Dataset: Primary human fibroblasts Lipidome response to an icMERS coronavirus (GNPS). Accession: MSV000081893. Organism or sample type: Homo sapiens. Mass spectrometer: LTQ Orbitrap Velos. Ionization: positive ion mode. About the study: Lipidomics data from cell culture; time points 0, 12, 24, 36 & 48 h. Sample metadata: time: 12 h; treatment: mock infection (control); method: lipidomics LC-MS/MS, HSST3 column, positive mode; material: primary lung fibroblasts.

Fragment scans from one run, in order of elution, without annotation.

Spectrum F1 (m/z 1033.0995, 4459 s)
732.013 9
745.845 9
821.028 9
962.305 11
968.244 11
973.178 16
974.833 18
980.299 15
984.147 13
987.355 13
997.418 8
998.283 13
999.384 19
1000.220 65
1002.118 8
1015.160 100
1016.184 38
1024.463 8

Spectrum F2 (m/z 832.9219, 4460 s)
281.107 6
328.404 6
355.243 32
356.378 24
503.256 9
504.418 5
758.928 4
772.864 10
787.221 6
815.063 99
816.072 100
817.109 5

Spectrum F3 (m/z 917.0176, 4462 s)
857.100 5
881.362 6
882.204 15
883.384 4
898.493 11
899.279 54
900.172 100
900.951 5

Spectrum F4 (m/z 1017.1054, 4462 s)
101.958 41
123.120 47
132.021 42
133.098 53
217.121 87
274.302 42
279.027 41
395.926 44
483.467 43
523.177 54
565.301 50
608.322 43
730.161 44
736.585 45
758.144 47
793.892 43
944.649 48
999.120 100

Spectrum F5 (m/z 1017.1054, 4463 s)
607.247 8
633.768 13
661.838 17
689.898 10
716.947 13
717.938 17
890.719 8
957.134 9
959.194 7
962.185 16
964.303 20
973.903 8
981.078 10
982.299 59
985.257 18
999.190 100
1000.185 89
1000.921 7

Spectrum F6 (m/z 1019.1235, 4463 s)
95.086 50
120.096 43
120.899 47
125.965 38
246.184 64
266.799 43
466.710 44
499.166 47
719.691 100
850.556 49
961.062 43
967.881 44

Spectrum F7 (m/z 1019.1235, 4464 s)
605.756 26
633.673 5
717.882 30
719.869 20
745.912 11
963.366 5
964.187 6
983.491 9
984.417 7
1001.357 100
1002.319 14

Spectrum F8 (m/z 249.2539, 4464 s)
118.123 39
132.138 100

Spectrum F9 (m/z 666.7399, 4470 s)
648.048 37
649.060 3
666.737 100

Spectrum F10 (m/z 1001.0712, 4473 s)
538.858 6
927.270 12
941.127 9
948.235 14
951.384 4
966.252 100
967.244 5
971.373 5
983.180 59
984.263 39

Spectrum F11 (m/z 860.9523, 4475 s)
843.121 21
844.075 100

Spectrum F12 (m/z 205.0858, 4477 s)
105.108 5
123.086 14
127.136 11
135.167 11
145.163 18
149.170 62
163.165 24
164.196 10
187.158 100
188.140 31
189.158 8
193.947 6

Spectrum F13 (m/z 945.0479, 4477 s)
95.086 9
97.101 16
105.936 5
109.101 8
111.117 13
123.117 11
138.148 5
184.073 8
287.175 5
334.788 7
352.352 6
365.673 5
370.372 7
592.824 5
595.179 5
752.946 6
927.006 9
945.054 100

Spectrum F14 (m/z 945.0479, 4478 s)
910.216 6
926.605 15
927.282 39
928.249 100

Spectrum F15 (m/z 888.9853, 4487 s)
565.050 5
605.848 5
800.968 4
828.894 10
829.674 5
844.597 5
853.229 7
854.024 13
870.410 8
871.092 48
872.182 100
873.057 4
883.580 4

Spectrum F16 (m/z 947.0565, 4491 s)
886.930 9
912.183 5
928.566 14
929.413 34
930.224 100

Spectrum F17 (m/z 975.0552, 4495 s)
957.205 12
958.251 100

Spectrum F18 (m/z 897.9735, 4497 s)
421.676 6
449.690 7
561.589 10
589.804 6
600.820 6
601.902 6
603.911 6
629.922 7
730.010 6
757.901 6
813.973 7
828.181 7
840.207 6
842.156 10
871.225 24
880.116 100
880.993 13
881.829 6

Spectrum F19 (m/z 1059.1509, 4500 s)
481.651 6
620.614 5
806.848 8
876.691 7
966.449 8
985.090 7
998.692 9
999.352 12
1001.214 6
1006.163 18
1011.269 5
1013.574 7
1022.344 7
1023.431 10
1024.325 49
1041.340 95
1042.281 100
1043.330 10

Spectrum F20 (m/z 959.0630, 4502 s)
631.757 4
899.127 6
901.196 6
923.061 9
924.287 19
940.172 5
941.207 51
942.200 100

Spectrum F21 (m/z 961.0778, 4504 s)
97.102 48
104.975 39
123.117 54
171.117 100
223.977 35
226.981 39
227.177 43
231.960 38
236.251 44
254.793 34
271.702 37
439.235 60
701.592 42
813.589 36
871.825 38
879.169 33
884.909 34
942.971 69

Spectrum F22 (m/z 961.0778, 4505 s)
605.750 5
687.957 5
901.076 7
903.028 4
925.518 6
926.161 18
927.087 5
943.022 26
944.076 100
945.080 8

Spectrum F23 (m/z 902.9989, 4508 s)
590.801 19
591.796 9
603.758 7
646.880 11
885.144 49
886.177 100

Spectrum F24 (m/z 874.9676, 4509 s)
562.893 6
563.837 4
575.620 8
577.716 6
590.857 6
601.691 8
618.879 6
689.918 5
814.843 5
840.043 5
843.138 4
857.043 65
858.085 100

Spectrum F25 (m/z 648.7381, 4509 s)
647.726 27
648.359 1
648.457 1
648.506 1
648.555 1
648.737 100
648.956 1
649.003 1
649.055 1

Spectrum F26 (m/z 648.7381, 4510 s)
630.686 100

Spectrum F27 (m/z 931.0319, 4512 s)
324.362 3
352.393 7
590.660 3
604.674 3
618.691 37
619.695 3
622.685 3
632.706 2
646.721 18
647.727 2
650.716 2
674.754 3
913.018 20
914.021 4
931.030 100

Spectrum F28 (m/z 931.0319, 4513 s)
618.840 27
619.851 13
646.942 13
647.921 6
913.266 65
914.277 100

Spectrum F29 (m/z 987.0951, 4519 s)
951.451 5
952.348 9
968.362 7
969.274 31
970.193 100

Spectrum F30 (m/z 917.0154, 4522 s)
857.093 6
882.146 7
899.003 50
900.208 100

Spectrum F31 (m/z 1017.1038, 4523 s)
106.966 100
135.884 74
141.071 88
155.025 72
214.179 80
245.134 79
298.766 83
494.496 87
507.920 79
514.808 91
522.448 82
589.518 83
608.175 92
610.202 98

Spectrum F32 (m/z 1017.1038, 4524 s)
999.089 12
1000.293 100

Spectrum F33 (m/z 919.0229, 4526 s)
106.939 30
130.868 30
164.006 31
184.072 100
195.983 29
203.239 32
249.082 31
283.178 30
331.693 37
372.286 35
392.014 35
614.696 36
617.666 33
701.377 36
708.507 30
820.863 39
821.858 43
880.766 32

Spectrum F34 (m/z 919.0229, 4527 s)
619.736 6
645.683 4
660.407 5
746.862 8
797.110 5
842.766 7
858.956 12
859.878 8
861.070 5
871.248 8
874.271 5
875.978 6
882.980 6
884.139 8
900.972 62
902.123 100

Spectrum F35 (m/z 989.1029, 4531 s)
97.101 100
106.966 48
111.117 50
146.008 38
149.068 33
300.810 39
308.807 34
453.150 39
571.146 40
651.901 50
678.098 45
686.343 46
728.901 40
866.678 60
927.440 38
971.006 63

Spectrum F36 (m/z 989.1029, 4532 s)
928.969 5
954.100 4
970.458 6
971.370 37
972.246 100

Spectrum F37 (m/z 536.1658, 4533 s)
149.045 63
167.055 21
221.084 11
223.063 7
225.043 9
239.095 7
281.051 54
299.062 100
326.965 7
341.018 6
344.976 36
359.028 14
415.036 12
417.857 8

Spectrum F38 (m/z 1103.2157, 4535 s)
359.341 8
499.680 7
737.021 9
746.877 9
850.748 12
897.142 9
920.213 16
971.245 8
1005.170 8
1025.066 8
1048.276 18
1067.360 8
1068.199 8
1073.186 8
1075.548 12
1085.305 100
1086.139 11
1088.349 9

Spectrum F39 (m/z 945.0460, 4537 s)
97.101 13
100.107 4
111.117 12
123.115 7
246.213 5
268.931 5
363.160 5
427.670 5
438.514 5
483.572 5
592.039 4
733.219 4
733.322 4
736.131 6
917.449 5
945.047 100

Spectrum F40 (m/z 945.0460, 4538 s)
884.991 4
927.207 30
928.213 100

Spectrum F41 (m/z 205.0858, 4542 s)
135.121 24
145.156 38
147.177 15
149.149 73
159.131 20
160.137 8
164.013 14
170.079 12
178.140 11
187.220 100
188.145 28

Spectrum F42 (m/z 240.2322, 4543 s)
100.125 45
136.152 6
164.162 22
181.216 100
182.107 7
222.265 19
223.246 17

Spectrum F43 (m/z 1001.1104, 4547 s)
616.829 6
676.839 7
693.078 9
812.659 6
843.001 6
913.990 5
926.687 8
941.308 14
941.987 10
948.411 8
956.017 7
964.200 5
966.273 22
967.453 11
972.363 7
978.656 11
983.101 72
984.198 100

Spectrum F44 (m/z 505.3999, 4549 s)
221.173 5
222.956 6
281.179 15
283.195 18
403.423 5
411.396 4
417.350 21
429.526 5
447.371 16
463.250 10
469.549 8
475.551 4
477.463 5
487.547 100
488.392 23
489.255 13
497.202 10

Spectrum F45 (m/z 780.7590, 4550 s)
184.076 9
389.467 18
392.373 30
393.460 14
412.400 10
496.481 11
548.290 9
549.418 10
686.816 11
719.823 13
720.812 11
721.695 47
722.771 20
745.043 10
745.933 57
762.734 100
763.688 80
764.587 22

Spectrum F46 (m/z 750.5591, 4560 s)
364.409 49
390.413 35
392.384 12
492.906 17
511.739 9
579.857 9
626.833 9
652.891 13
662.048 21
663.146 15
690.847 40
692.807 24
706.915 9
714.841 19
716.088 16
731.984 22
732.804 100
733.942 31

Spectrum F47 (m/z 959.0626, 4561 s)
352.396 1
646.721 10
647.727 2
650.720 1
941.050 5
942.053 2
959.062 100

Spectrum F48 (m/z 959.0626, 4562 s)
646.917 25
647.799 12
899.000 6
941.171 56
942.280 100

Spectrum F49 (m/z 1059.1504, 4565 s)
1041.302 10
1042.390 100

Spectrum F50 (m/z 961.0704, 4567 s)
646.819 5
647.902 8
901.618 7
925.995 30
942.328 22
943.418 37
944.178 100
944.948 15
952.351 6

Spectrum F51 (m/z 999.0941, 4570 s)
109.101 4
116.042 3
123.116 4
126.837 3
146.924 4
184.073 5
300.805 3
340.422 3
376.828 3
380.415 3
406.790 3
432.025 3
461.142 3
585.711 3
706.495 4
760.248 3
999.091 100

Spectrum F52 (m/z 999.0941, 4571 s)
688.098 5
746.740 7
826.455 5
901.153 8
909.037 9
937.099 6
939.199 42
941.217 9
954.266 5
957.100 8
963.596 6
964.389 14
965.074 6
967.475 17
980.484 12
981.292 100
982.149 81
983.050 7

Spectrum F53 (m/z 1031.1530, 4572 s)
235.148 6
408.497 6
524.096 5
773.646 5
912.756 7
915.245 4
933.270 9
945.986 4
947.038 6
971.166 6
973.281 9
978.583 10
986.048 10
986.876 9
996.083 6
1001.210 10
1013.129 54
1014.161 100

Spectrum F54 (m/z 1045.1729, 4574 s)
421.706 11
773.959 14
791.147 13
870.638 9
909.782 9
942.036 11
943.956 10
958.558 18
959.260 9
986.169 27
987.142 22
999.265 14
1002.315 15
1009.058 15
1013.029 9
1018.284 10
1027.214 100
1028.329 99

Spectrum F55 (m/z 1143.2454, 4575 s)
578.707 11
758.861 13
771.777 19
809.712 16
846.666 11
887.086 12
891.789 25
905.274 16
930.477 20
1059.690 30
1064.533 13
1070.322 13
1083.378 38
1099.325 13
1110.868 12
1111.709 17
1125.452 100
1126.433 72

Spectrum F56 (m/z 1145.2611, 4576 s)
609.937 9
649.809 9
743.282 11
800.882 8
835.927 8
847.027 8
891.951 10
892.757 13
922.150 10
993.243 8
1033.112 8
1074.503 10
1084.990 9
1086.182 13
1088.340 9
1092.737 15
1127.504 100
1128.445 19

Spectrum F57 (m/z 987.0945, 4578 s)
97.101 23
109.109 6
111.117 25
156.090 8
172.110 7
244.941 8
280.737 8
336.881 10
337.310 7
350.102 8
364.850 7
371.858 8
924.661 10
987.085 100

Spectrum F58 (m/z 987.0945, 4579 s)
969.081 22
970.181 100

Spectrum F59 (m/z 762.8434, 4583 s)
184.073 66
185.077 6
356.388 100
762.847 13

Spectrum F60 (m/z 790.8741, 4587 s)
184.073 48
185.077 8
300.326 100
338.378 19
790.877 47
